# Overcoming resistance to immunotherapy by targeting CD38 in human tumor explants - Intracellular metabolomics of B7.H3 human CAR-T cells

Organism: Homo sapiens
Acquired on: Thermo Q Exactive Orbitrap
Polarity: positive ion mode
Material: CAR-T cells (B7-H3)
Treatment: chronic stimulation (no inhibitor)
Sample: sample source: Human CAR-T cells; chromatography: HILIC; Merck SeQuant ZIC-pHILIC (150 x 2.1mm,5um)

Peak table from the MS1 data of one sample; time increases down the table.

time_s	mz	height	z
1075	742.758	1.3e6	-
1075	128.993	1.1e6	-
1075	448.851	8.0e5	-
1075	875.775	6.3e5	-
1075	128.944	6.2e5	-
1075	665.821	5.6e5	-
1075	128.937	5.4e5	-
1075	954.685	5.0e5	-
1075	519.839	4.8e5	-
1075	687.802	4.7e5	-
1075	292.921	4.6e5	-
1075	813.775	4.4e5	-
1075	740.785	4.1e5	-
1075	488.870	4.0e5	-
1075	926.785	3.8e5	-
1075	709.784	3.6e5	-
1075	527.888	3.5e5	-
1075	359.896	3.1e5	-
1075	413.266	3.1e5	-
1076	212.033	9.7e5	-
1076	554.815	6.3e5	-
1076	634.820	5.0e5	-
1076	771.784	5.0e5	-
1076	823.796	4.6e5	-
1076	499.829	3.9e5	-
1076	645.811	3.5e5	-
1076	248.931	3.4e5	-
1076	286.928	3.0e5	-
1077	541.820	5.6e5	-
1077	128.971	5.2e5	-
1077	234.902	4.1e5	-
1080	128.961	8.9e5	-
1084	234.077	2.0e6	-
1085	180.964	4.2e5	-
1085	136.062	3.7e5	-
1088	83.060	1.1e6	-
1088	140.972	5.4e5	-
1092	268.902	3.5e5	-
1094	184.920	2.4e6	-
1094	356.856	2.2e6	-
1094	396.849	1.5e6	-
1094	462.821	9.4e5	-
1094	334.874	6.2e5	-
1094	568.785	5.2e5	-
1094	502.814	4.8e5	-
1094	224.913	4.1e5	-
1094	418.857	4.0e5	-
1094	440.839	3.4e5	-
1095	584.759	3.0e5	-
1097	78.956	1.9e6	-
1097	372.830	9.2e5	-
1097	478.795	4.6e5	-
1097	518.788	2.7e5	-
1098	266.866	1.9e6	1
1098	306.858	1.4e6	-
1098	200.894	8.1e5	-
1098	412.823	6.8e5	-
1101	494.769	3.8e5	-
1102	250.051	2.4e6	1
1102	176.876	1.4e6	-
1102	94.930	1.2e6	-
1102	282.840	8.4e5	-
1102	322.832	7.7e5	-
1102	388.804	6.5e5	-
1102	428.797	5.0e5	-
1102	178.874	3.0e5	-
1108	338.806	2.6e5	-
1109	210.089	4.0e5	-
1111	168.946	1.3e6	-
1113	380.875	1.7e6	-
1113	396.849	1.2e6	-
1113	446.847	1.2e6	-
1113	146.165	9.9e5	1
1113	144.982	7.8e5	-
1113	152.048	7.3e5	1
1113	462.821	7.1e5	-
1113	202.181	6.3e5	1
1113	502.814	4.8e5	-
1113	208.939	3.9e5	-
1113	568.785	3.6e5	-
1113	402.883	3.4e5	-
1113	119.090	3.2e5	-
1113	318.900	2.9e5	-
1113	314.903	2.9e5	-
1113	128.144	2.8e5	-
1113	171.149	2.7e5	-
1113	440.839	2.7e5	-
1114	88.076	1.1e6	-
1123	168.139	4.7e5	-
1128	380.875	5.8e5	-
1128	228.196	5.4e5	-
1128	446.847	3.8e5	-
1128	142.123	3.5e5	-
1128	184.206	2.6e5	-
1130	172.133	2.4e6	-
1131	74.097	6.2e5	-
1138	98.071	8.0e5	-
1138	139.018	4.0e5	-
1138	109.101	4.0e5	-
1144	194.116	5.9e5	-
1144	146.154	5.0e5	1
1144	146.981	3.5e5	-
1144	187.144	3.0e5	-
1150	124.087	2.5e6	-
1151	98.071	5.7e5	-
1156	343.145	7.8e5	2
1159	143.040	1.3e6	-
1176	124.087	1.2e6	-
1176	98.071	6.8e5	-
1179	164.067	3.7e5	-
1180	391.285	1.1e6	-
1184	296.926	4.5e5	-
1185	155.107	3.1e5	-
1188	123.041	8.1e5	1
1188	97.992	2.7e5	-
1193	194.118	3.6e5	-
1196	114.092	1.8e6	-
1196	104.071	1.2e6	1
1197	128.107	3.7e5	-
1199	297.960	3.4e5	-
